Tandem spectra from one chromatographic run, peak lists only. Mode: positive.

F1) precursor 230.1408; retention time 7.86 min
230.141 : 100
225.840 : 4
189.112 : 4
184.889 : 33
165.963 : 25
148.087 : 17
136.960 : 4
121.973 : 12
120.966 : 5
118.949 : 6
109.887 : 4
89.110 : 3
71.102 : 3
52.049 : 3

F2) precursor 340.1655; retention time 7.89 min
340.167 : 23
337.147 : 10
255.069 : 11
241.053 : 18
228.040 : 9
227.038 : 32
225.022 : 5
213.022 : 12
205.017 : 33
203.001 : 12
201.022 : 13
195.048 : 5
192.998 : 14
192.004 : 11
191.001 : 100
187.007 : 27
185.027 : 14
183.048 : 8
176.986 : 38
173.027 : 13
172.991 : 20
171.011 : 17
169.033 : 12
159.011 : 14
156.996 : 11
155.017 : 8
142.980 : 12
132.996 : 18

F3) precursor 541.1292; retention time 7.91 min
473.142 : 14
326.214 : 5
325.211 : 52
158.964 : 6
133.086 : 2
90.977 : 100

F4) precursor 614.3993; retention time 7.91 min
603.991 : 4
522.812 : 4
335.166 : 7
334.159 : 100
332.143 : 20
330.128 : 5
295.098 : 6
278.096 : 7
277.089 : 14
275.071 : 6
256.078 : 4
238.065 : 4
237.057 : 3
183.981 : 5
131.987 : 4
115.004 : 4
72.938 : 5
58.932 : 3
55.935 : 5

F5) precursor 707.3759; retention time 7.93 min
325.211 : 27
185.077 : 15
184.073 : 100
125.000 : 2
90.977 : 10
86.096 : 12

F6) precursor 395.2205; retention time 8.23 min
367.200 : 23
354.196 : 10
349.189 : 67
331.178 : 100
313.166 : 32
213.042 : 10
209.083 : 15
203.022 : 18
199.027 : 10
195.068 : 14
191.022 : 18
189.006 : 65
187.026 : 18
185.048 : 6
185.011 : 16
181.052 : 15
177.006 : 38
174.990 : 52
173.011 : 46
170.995 : 13
167.037 : 10
158.995 : 26
157.016 : 7
145.016 : 16
143.000 : 11
131.000 : 17
116.984 : 17
116.972 : 28

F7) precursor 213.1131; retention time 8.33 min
213.114 : 100
149.940 : 6
140.090 : 3
121.957 : 5
88.076 : 22
53.975 : 3

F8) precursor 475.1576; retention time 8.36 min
407.334 : 6
406.328 : 11
363.172 : 20
361.326 : 2
360.325 : 6
327.226 : 21
307.109 : 12
251.047 : 17
134.981 : 2
90.977 : 100
64.978 : 2

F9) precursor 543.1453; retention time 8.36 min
475.158 : 14
361.165 : 3
328.230 : 3
327.227 : 33
323.211 : 2
194.010 : 2
192.977 : 2
177.988 : 2
158.964 : 5
90.977 : 100

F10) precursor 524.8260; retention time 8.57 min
320.864 : 32
252.876 : 73
185.889 : 4
184.889 : 100
90.977 : 4

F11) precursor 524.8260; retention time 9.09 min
430.515 : 4
320.865 : 33
253.877 : 4
252.876 : 54
184.889 : 100
179.839 : 4
118.958 : 3

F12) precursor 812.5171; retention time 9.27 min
418.914 : 7
184.074 : 100
167.980 : 24
124.938 : 6
86.097 : 12
80.956 : 6

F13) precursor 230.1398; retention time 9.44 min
230.140 : 100
190.098 : 3
184.890 : 29
183.974 : 4
165.963 : 31
148.087 : 29
147.953 : 4
143.981 : 4
136.960 : 5
121.973 : 19
119.957 : 6
118.949 : 7
80.984 : 3
